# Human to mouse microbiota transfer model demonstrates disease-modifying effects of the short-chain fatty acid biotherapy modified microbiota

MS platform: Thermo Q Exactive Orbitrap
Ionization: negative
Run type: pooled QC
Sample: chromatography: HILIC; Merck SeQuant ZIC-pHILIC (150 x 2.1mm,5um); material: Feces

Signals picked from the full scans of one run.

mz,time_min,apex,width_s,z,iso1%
319.066,14.80,3.7e5,20,-,-
312.120,14.80,3.4e5,19,-,-
146.058,14.82,1.5e6,16,-,-
276.072,14.82,7.6e5,35,-,-
325.035,14.82,5.1e5,20,-,-
153.055,14.82,4.8e5,20,-,-
92.047,14.82,4.2e5,15,-,-
354.104,14.82,2.9e5,34,-,-
417.161,14.82,2.9e5,67,-,-
335.146,14.83,9.5e5,17,-,-
147.043,14.83,8.5e5,18,-,-
300.049,14.83,7.8e5,16,-,-
265.083,14.83,7.5e5,18,-,-
146.030,14.83,6.9e5,14,-,-
257.125,14.83,5.0e5,16,-,-
291.072,14.83,3.7e5,26,-,-
349.161,14.83,3.3e5,34,-,-
310.057,14.83,3.2e5,22,-,-
315.081,14.85,2.1e6,13,1,12
186.026,14.85,4.1e5,18,-,-
327.115,14.85,3.4e5,37,-,-
283.105,14.85,3.2e5,20,-,-
344.097,14.85,2.9e5,24,-,-
260.089,14.85,2.8e5,35,-,-
102.056,14.86,2.6e6,18,1,6
232.046,14.86,2.1e6,18,-,-
202.003,14.86,1.2e6,17,-,-
246.061,14.86,1.2e6,61,-,-
244.046,14.86,1.0e6,23,-,-
290.070,14.86,7.5e5,16,-,-
245.078,14.86,7.3e5,11,-,-
241.002,14.86,6.4e5,16,-,-
331.046,14.86,4.2e5,11,-,-
204.088,14.86,3.8e5,12,-,-
301.053,14.88,1.2e6,16,-,-
181.014,14.88,7.2e5,17,-,-
184.061,14.88,4.8e5,22,-,-
337.062,14.88,3.9e5,14,-,-
184.002,14.88,3.7e5,17,-,-
330.097,14.88,3.6e5,24,-,-
329.109,14.88,3.4e5,13,-,-
435.113,14.88,3.2e5,27,-,-
137.024,14.88,3.0e5,22,-,-
224.067,14.89,1.6e6,19,1,12
348.091,14.89,1.1e6,24,1,20
415.182,14.89,9.6e5,25,-,-
207.051,14.89,7.8e5,41,-,-
228.051,14.89,5.3e5,40,-,-
169.031,14.89,5.2e5,17,-,-
208.020,14.89,4.1e5,16,-,-
126.056,14.89,3.5e5,20,-,-
347.121,14.89,2.8e5,12,-,-
152.060,14.91,2.3e6,18,-,-
326.109,14.91,1.6e6,33,-,-
146.034,14.91,1.5e6,16,-,-
303.072,14.91,1.5e6,28,-,-
286.060,14.91,1.1e6,64,-,-
270.109,14.91,5.8e5,17,-,-
280.049,14.91,3.2e5,19,-,-
321.076,14.91,2.8e5,16,-,-
146.055,14.92,1.4e6,13,-,-
297.083,14.92,8.2e5,28,-,-
340.125,14.92,6.8e5,28,1,31
297.145,14.92,4.8e5,15,-,-
430.230,14.92,3.4e5,54,-,-
458.149,14.92,2.9e5,27,-,-
131.035,14.94,2.8e6,39,-,-
280.092,14.94,5.3e5,30,-,-
361.125,14.94,4.5e5,30,-,-
150.023,14.95,1.9e6,16,-,-
355.150,14.95,7.1e5,11,-,-
391.171,14.95,3.4e5,19,-,-
188.068,14.95,3.0e5,22,-,-
327.093,14.97,2.0e6,20,1,13
488.161,14.97,8.6e5,14,-,-
280.104,14.97,5.3e5,16,-,-
389.167,14.97,3.9e5,23,-,-
302.055,14.97,3.4e5,11,-,-
94.030,14.97,3.2e5,25,-,-
236.023,14.97,2.9e5,25,-,-
418.192,14.97,2.8e5,13,-,-
146.065,14.98,1.4e6,13,-,-
269.089,14.98,5.9e5,28,-,-
464.214,14.98,3.5e5,18,-,-
366.105,14.98,2.7e5,61,-,-
290.087,15.00,1.1e6,24,-,-
196.061,15.00,8.8e5,21,-,-
240.018,15.00,3.5e5,20,-,-
313.114,15.00,2.8e5,21,-,-
459.173,15.00,2.8e5,45,-,-
188.104,15.01,5.4e5,16,-,-
360.065,15.01,4.8e5,22,-,-
290.045,15.01,4.4e5,33,-,-
248.023,15.01,3.1e5,46,-,-
308.098,15.03,1.4e6,25,-,-
219.051,15.03,7.2e5,36,-,-
173.093,15.03,5.6e5,15,-,-
263.060,15.03,5.5e5,20,-,-
363.091,15.03,4.0e5,19,-,-
346.126,15.03,3.3e5,9,-,-
293.123,15.03,3.3e5,19,-,-
445.157,15.03,3.2e5,26,-,-
329.135,15.03,2.8e5,16,-,-
167.044,15.04,5.7e5,15,-,-
306.119,15.04,5.7e5,25,-,-
144.078,15.04,5.1e5,14,-,-
317.147,15.04,3.1e5,20,-,-
359.062,15.06,2.9e6,22,-,-
124.040,15.06,2.5e6,21,-,-
119.035,15.06,2.4e6,48,-,-
152.072,15.06,9.3e5,15,-,-
218.039,15.06,5.4e5,18,-,-
325.125,15.06,5.3e5,11,-,-
127.051,15.06,5.2e5,16,-,-
274.055,15.06,4.7e5,48,-,-
240.077,15.06,4.1e5,15,-,-
381.101,15.06,3.5e5,18,-,-
132.038,15.06,3.2e5,18,-,-
430.193,15.06,2.9e5,24,-,-
143.035,15.07,1.9e6,50,-,-
187.044,15.07,1.4e6,24,1,16
199.025,15.07,1.4e6,24,-,-
266.089,15.07,1.1e6,17,-,-
149.045,15.07,7.6e5,27,-,-
223.028,15.07,6.6e5,20,-,-
240.071,15.07,3.4e5,12,-,-
277.104,15.07,3.4e5,24,-,-
141.017,15.09,8.9e5,22,-,-
245.029,15.09,3.9e5,17,-,-
101.024,15.10,2.5e6,53,-,-
359.120,15.10,1.6e6,14,1,14
229.035,15.10,8.6e5,29,-,-
357.142,15.10,6.2e5,21,-,-
378.104,15.10,4.7e5,20,-,-
291.120,15.10,4.0e5,14,-,-
401.157,15.10,2.7e5,16,-,-
94.980,15.12,2.6e6,18,-,-
260.125,15.12,2.4e6,14,1,12
474.146,15.12,5.0e5,20,-,-
153.017,15.12,5.0e5,22,-,-
371.157,15.12,3.6e5,26,-,-
160.061,15.13,1.5e6,22,-,-
201.039,15.13,7.0e5,69,-,-
314.087,15.13,4.5e5,19,-,-
162.049,15.13,4.0e5,19,-,-
531.277,15.13,2.8e5,17,-,-
310.069,15.15,6.3e5,17,-,-
132.047,15.15,2.9e5,10,-,-
340.110,15.17,8.9e5,15,-,-
479.199,15.17,4.8e5,28,-,-
286.078,15.17,3.1e5,52,-,-
423.059,15.17,2.9e5,28,-,-
211.001,15.18,1.3e6,18,-,-
247.093,15.18,8.2e5,27,-,-
373.160,15.18,7.0e5,16,-,-
338.087,15.18,5.1e5,16,-,-
239.067,15.18,4.9e5,18,-,-
423.119,15.18,3.0e5,14,-,-
313.152,15.18,2.8e5,18,-,-
236.077,15.20,8.2e5,20,-,-
332.146,15.20,7.6e5,30,-,-
302.087,15.20,2.7e5,23,-,-
115.003,15.21,1.1e6,21,-,-
451.166,15.21,5.2e5,11,-,-
312.094,15.21,4.7e5,15,-,-
218.030,15.21,4.1e5,16,-,-
154.012,15.23,2.3e6,16,-,-
265.056,15.23,2.2e6,16,1,11
171.006,15.23,1.8e6,15,-,-
245.066,15.23,9.9e5,21,-,-
185.045,15.23,4.2e5,25,-,-
374.168,15.24,1.4e6,16,-,-
189.040,15.24,6.1e5,29,-,-
193.017,15.24,4.0e5,22,-,-
254.123,15.26,5.1e5,15,-,-
115.040,15.26,4.6e5,22,-,-
114.019,15.26,4.2e5,19,-,-
286.092,15.26,4.1e5,45,-,-
413.108,15.26,3.5e5,19,-,-
258.061,15.26,3.3e5,32,-,-
221.030,15.26,3.2e5,13,-,-
229.012,15.26,2.8e5,15,-,-
171.030,15.27,1.9e6,23,-,-
284.044,15.27,6.3e5,32,-,-
190.072,15.27,4.9e5,20,-,-
275.077,15.27,4.3e5,24,-,-
187.988,15.27,4.1e5,16,-,-
268.049,15.27,3.6e5,24,-,-
132.040,15.27,3.6e5,6,-,-
132.013,15.27,3.5e5,11,-,-
318.082,15.29,3.7e5,30,-,-
334.076,15.29,3.2e5,24,-,-
375.171,15.29,3.1e5,15,-,-
243.098,15.29,2.8e5,23,-,-
355.124,15.29,2.7e5,20,-,-
229.046,15.30,8.9e5,17,-,-
282.064,15.30,4.8e5,16,-,-
157.014,15.30,4.5e5,17,-,-
253.093,15.30,2.9e5,17,-,-
159.030,15.32,1.8e6,23,-,-
142.051,15.32,1.1e6,37,-,-
321.117,15.32,3.6e5,16,-,-
336.039,15.32,3.3e5,36,-,-
246.044,15.33,2.8e6,20,1,22
334.033,15.33,6.7e5,15,-,-
213.040,15.33,6.2e5,46,-,-
329.111,15.33,5.6e5,13,-,-
187.025,15.33,3.7e5,25,-,-
424.150,15.33,3.6e5,12,-,-
401.119,15.33,3.6e5,33,-,-
283.097,15.33,3.3e5,18,-,-
217.083,15.35,1.9e6,34,-,-
198.041,15.35,7.0e5,19,-,-
251.023,15.35,7.0e5,28,-,-
408.096,15.35,4.1e5,20,-,-
190.051,15.35,3.8e5,23,-,-
210.052,15.35,3.0e5,19,-,-
253.002,15.35,3.0e5,18,-,-
384.188,15.35,3.0e5,15,-,-
443.144,15.35,2.7e5,17,-,-
264.109,15.36,2.1e6,19,-,-
491.266,15.36,5.7e5,66,-,-
458.141,15.36,3.8e5,17,-,-
126.020,15.36,2.9e5,14,-,-
486.592,15.36,2.9e5,18,-,-
185.057,15.36,2.8e5,19,-,-
230.030,15.38,1.8e6,15,-,-
137.054,15.38,6.6e5,14,-,-
200.068,15.38,5.0e5,14,-,-
323.028,15.39,1.2e6,15,1,12
202.036,15.39,8.4e5,16,-,-
131.046,15.39,3.4e5,15,-,-
243.051,15.41,2.0e6,17,-,-
174.088,15.41,1.9e6,15,-,-
224.023,15.41,1.8e6,16,1,8
281.033,15.41,4.1e5,21,-,-
432.199,15.41,3.9e5,19,-,-
323.725,15.41,3.3e5,5,-,-
289.093,15.41,3.2e5,17,-,-
265.112,15.41,2.9e5,16,-,-
102.056,15.42,9.4e5,16,-,-
405.071,15.42,7.4e5,17,1,16
301.079,15.42,5.8e5,54,-,-
317.110,15.42,5.2e5,19,-,-
232.083,15.42,3.3e5,14,-,-
430.157,15.42,3.2e5,23,-,-
347.003,15.42,3.1e5,14,-,-
123.991,15.42,2.7e5,14,-,-
259.046,15.44,1.7e6,22,1,12
293.100,15.44,5.6e5,15,-,-
304.069,15.44,5.5e5,18,-,-
164.000,15.44,4.5e5,19,-,-
413.131,15.44,3.2e5,18,-,-
124.017,15.44,2.8e5,6,-,-
301.117,15.45,9.5e5,18,-,-
146.082,15.45,5.6e5,14,-,-
486.091,15.45,4.3e5,24,-,-
973.186,15.45,3.1e5,17,1,50
476.151,15.45,2.9e5,28,-,-
244.046,15.47,1.7e6,16,1,8
319.097,15.47,4.3e5,16,-,-
249.022,15.47,3.6e5,15,-,-
242.078,15.47,3.3e5,26,-,-
369.129,15.47,3.1e5,13,-,-
274.105,15.48,1.5e6,26,1,12
260.089,15.48,1.3e6,25,1,13
434.214,15.48,3.3e5,17,-,-
403.107,15.48,2.8e5,21,-,-
258.038,15.50,1.5e6,15,-,-
300.085,15.50,1.4e6,21,-,-
182.046,15.50,1.2e6,18,-,-
166.014,15.50,1.1e6,16,-,-
236.031,15.50,4.6e5,12,-,-
122.025,15.50,4.0e5,24,-,-
451.193,15.50,4.0e5,73,-,-
466.123,15.50,3.9e5,15,-,-
117.010,15.50,2.7e5,11,-,-
90.971,15.51,1.3e6,110,-,-
356.098,15.51,7.1e5,18,-,-
159.054,15.51,3.1e5,13,-,-
382.136,15.51,3.0e5,38,-,-
203.104,15.51,2.9e5,20,-,-
117.004,15.51,2.7e5,10,-,-
206.997,15.53,9.3e5,19,-,-
289.141,15.53,6.4e5,32,-,-
351.039,15.53,3.9e5,23,-,-
340.125,15.53,3.1e5,59,-,-
303.120,15.53,3.0e5,28,-,-
402.103,15.55,1.5e6,19,-,-
399.046,15.55,3.7e5,7,-,-
208.028,15.55,3.3e5,17,-,-
551.257,15.55,2.7e5,58,-,-
165.056,15.56,9.2e5,17,-,-
252.054,15.56,7.7e5,26,-,-
264.051,15.56,3.3e5,17,-,-
246.146,15.56,3.3e5,18,-,-
212.056,15.56,3.0e5,47,-,-
419.130,15.58,2.0e6,24,1,21
281.125,15.58,8.1e5,15,1,19
275.125,15.58,6.9e5,19,-,-
241.093,15.58,6.4e5,25,-,-
182.013,15.59,2.6e6,15,-,-
335.146,15.59,2.4e6,20,1,16
336.093,15.59,2.1e6,30,1,35
334.126,15.59,1.5e6,16,1,10
253.057,15.59,1.2e6,18,-,-
432.174,15.59,8.6e5,53,-,-
117.028,15.59,6.4e5,13,-,-
270.121,15.59,5.8e5,15,-,-
210.008,15.59,2.7e5,16,-,-
285.120,15.61,1.2e6,23,1,12
171.041,15.61,8.2e5,16,-,-
343.995,15.61,8.0e5,47,-,-
366.050,15.61,7.6e5,28,-,-
189.051,15.61,4.7e5,17,-,-
273.145,15.62,8.8e5,21,-,-
195.041,15.62,8.7e5,16,-,-
272.077,15.62,7.9e5,30,-,-
306.083,15.62,3.4e5,36,-,-
471.085,15.64,3.6e5,16,-,-
178.072,15.64,2.9e5,12,-,-
117.005,15.65,8.7e5,9,-,-
117.011,15.65,6.3e5,13,-,-
361.125,15.65,4.2e5,16,-,-
117.035,15.65,4.2e5,13,-,-
90.971,15.67,1.5e6,12,-,-
207.016,15.67,6.1e5,16,-,-
139.001,15.67,4.5e5,18,-,-
450.200,15.67,2.9e5,17,-,-
279.107,15.67,2.8e5,16,-,-
167.035,15.68,1.9e6,18,-,-
148.061,15.68,6.6e5,16,-,-
317.147,15.68,6.6e5,16,1,19
99.009,15.70,6.7e5,20,-,-
295.067,15.70,4.9e5,17,-,-
343.085,15.70,3.0e5,9,-,-
346.056,15.71,1.5e6,16,1,14
203.067,15.71,1.2e6,35,-,-
322.114,15.71,6.8e5,19,1,16
229.083,15.71,3.8e5,16,-,-
359.165,15.71,3.7e5,15,-,-
222.077,15.71,3.6e5,16,-,-
129.019,15.73,1.8e6,19,1,9
389.124,15.73,3.9e5,27,-,-
260.125,15.74,6.4e5,15,-,-
210.052,15.74,5.3e5,14,-,-
284.089,15.74,3.1e5,16,-,-
404.130,15.74,2.8e5,22,-,-
358.162,15.76,1.9e6,20,-,-
132.067,15.76,1.4e6,15,-,-
443.178,15.76,1.3e6,36,1,28
162.077,15.77,1.6e6,15,1,9
154.051,15.77,8.9e5,16,-,-
251.056,15.77,6.0e5,17,-,-
343.089,15.77,3.9e5,10,-,-
460.204,15.77,2.8e5,14,-,-
330.096,15.77,2.8e5,19,-,-
405.115,15.79,2.3e6,19,1,19
313.140,15.79,1.3e6,27,1,18
369.166,15.79,6.5e5,15,1,35
266.088,15.79,5.5e5,17,-,-
259.082,15.79,5.2e5,32,-,-
365.099,15.79,3.8e5,17,-,-
260.040,15.79,3.3e5,13,-,-
233.078,15.80,1.1e6,29,-,-
111.009,15.80,8.2e5,16,-,-
223.028,15.80,7.3e5,17,-,-
163.040,15.80,5.1e5,17,-,-
321.131,15.80,4.7e5,29,-,-
181.051,15.80,4.3e5,15,-,-
89.024,15.80,3.4e5,47,-,-
209.012,15.80,3.3e5,17,-,-
333.059,15.80,2.8e5,17,-,-
365.120,15.80,2.7e5,84,-,-
305.088,15.82,2.5e6,19,1,17
232.046,15.82,8.1e5,17,-,-
106.981,15.82,3.1e5,13,-,-
154.998,15.83,4.1e5,15,-,-
134.047,15.83,4.0e5,22,-,-
639.108,15.85,4.4e5,17,1,27
286.068,15.87,1.2e6,14,-,-
230.067,15.87,6.7e5,18,-,-
196.070,15.87,6.3e5,16,-,-
221.067,15.88,4.4e5,49,-,-
300.071,15.88,3.1e5,22,-,-
296.089,15.90,1.5e6,25,1,12
315.131,15.90,1.4e6,19,-,-
301.104,15.90,6.3e5,29,-,-
328.017,15.90,3.3e5,15,-,-
357.104,15.91,9.2e5,39,1,12
166.015,15.91,4.5e5,17,-,-
315.071,15.91,3.7e5,21,-,-
337.077,15.91,3.4e5,18,-,-
104.035,15.93,2.7e6,15,-,-
241.002,15.93,5.9e5,24,-,-
363.091,15.93,4.7e5,38,-,-
473.150,15.94,3.7e5,46,1,24
446.189,15.94,3.3e5,29,-,-
273.158,15.94,2.9e5,15,-,-
271.105,15.96,6.5e5,19,-,-
